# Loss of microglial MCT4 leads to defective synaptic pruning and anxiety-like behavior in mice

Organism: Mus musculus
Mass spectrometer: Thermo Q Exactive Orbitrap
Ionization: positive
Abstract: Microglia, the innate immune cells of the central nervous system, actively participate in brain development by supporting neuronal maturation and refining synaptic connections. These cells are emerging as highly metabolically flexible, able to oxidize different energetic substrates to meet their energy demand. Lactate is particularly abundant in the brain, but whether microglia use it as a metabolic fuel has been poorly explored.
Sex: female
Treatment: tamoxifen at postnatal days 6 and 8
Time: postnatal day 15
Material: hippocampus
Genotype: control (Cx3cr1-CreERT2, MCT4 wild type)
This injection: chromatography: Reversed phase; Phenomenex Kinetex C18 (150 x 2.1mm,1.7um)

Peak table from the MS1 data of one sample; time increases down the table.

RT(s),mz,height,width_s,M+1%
174,84.284,6.8e3,8,-
174,81.617,6.0e3,5,-
174,771.514,5.8e3,3,-
174,81.505,5.5e3,5,-
174,86.949,5.3e3,8,-
174,308.295,4.8e3,2,-
174,89.953,4.3e3,6,-
174,226.180,4.1e3,2,-
174,290.269,4.0e3,7,-
174,84.731,4.0e3,7,-
174,138.058,3.8e3,7,-
174,87.399,3.6e3,3,-
174,83.280,3.3e3,4,-
174,101.067,3.2e3,8,-
174,87.622,2.8e3,8,-
174,189.053,2.7e3,7,-
174,110.020,4.0e4,5,-
175,411.363,2.4e4,4,38
175,274.274,1.5e4,7,25
175,393.352,1.0e4,3,-
175,144.977,4.4e3,8,-
175,122.925,2.7e4,4,-
175,381.316,7.0e3,4,-
175,763.511,6.5e3,8,-
175,124.923,5.0e3,4,-
175,421.286,4.7e3,3,-
175,860.616,3.2e3,17,-
175,114.055,2.8e3,19,-
176,382.319,3.2e3,4,-
176,383.331,1.4e4,5,30
176,110.522,6.1e3,2,-
176,284.295,3.7e3,5,-
177,782.570,4.6e5,9,51
177,146.981,3.8e5,5,-
177,170.097,3.2e5,14,-
177,808.586,1.9e5,8,51
177,806.570,1.5e5,8,-
177,124.087,1.1e5,6,-
177,104.107,8.3e4,7,-
177,369.352,8.2e4,7,30
177,270.279,7.9e4,2,12
177,749.532,7.7e4,9,-
177,832.586,3.8e4,18,-
177,86.951,2.3e4,9,-
177,762.509,1.5e4,7,-
177,835.605,1.4e4,9,-
177,778.570,1.1e4,9,38
177,87.062,1.1e4,7,-
177,772.528,1.0e4,7,-
177,89.841,9.0e3,9,-
177,83.168,8.1e3,6,-
177,89.617,7.5e3,8,-
177,836.521,7.4e3,7,61
177,530.325,7.2e3,5,33
177,358.217,7.0e3,7,-
177,354.319,6.2e3,2,-
177,89.953,4.7e3,3,-
177,84.945,4.2e3,3,-
177,125.000,3.9e3,3,-
177,87.399,3.9e3,4,-
177,84.731,3.8e3,2,-
177,857.589,3.7e3,5,-
177,86.283,3.3e3,6,-
177,358.835,2.9e3,3,-
177,244.191,3.2e3,3,-
178,84.057,1.4e4,3,-
178,110.522,3.7e3,3,-
180,81.045,9.1e4,2,-
180,113.071,8.6e4,2,-
180,140.082,7.4e4,3,-
180,85.040,2.7e4,4,-
180,71.061,1.8e4,4,-
180,83.058,1.5e4,7,-
180,95.061,1.4e4,2,-
180,179.093,1.4e4,3,-
180,117.066,9.3e3,2,-
180,98.071,9.3e3,3,-
180,85.076,7.0e3,4,-
180,75.055,5.9e3,2,-
180,120.056,5.1e3,2,-
181,256.264,6.7e3,2,-
181,89.728,2.8e3,5,-
181,820.527,1.7e4,4,-
181,270.279,9.1e3,3,-
181,846.541,7.7e3,14,65
181,844.526,7.4e3,4,37
181,414.333,2.6e3,6,-
182,748.529,1.6e5,17,-
182,366.374,1.1e5,3,24
182,807.574,7.2e4,10,-
182,284.295,6.5e4,2,20
182,774.544,5.9e4,10,51
182,780.555,2.9e4,6,-
182,834.601,2.2e4,8,-
182,833.589,2.0e4,17,-
182,213.147,1.3e4,18,-
182,81.393,1.1e4,9,-
182,152.022,1.1e4,3,-
182,137.046,8.8e3,10,-
182,207.124,8.2e3,18,-
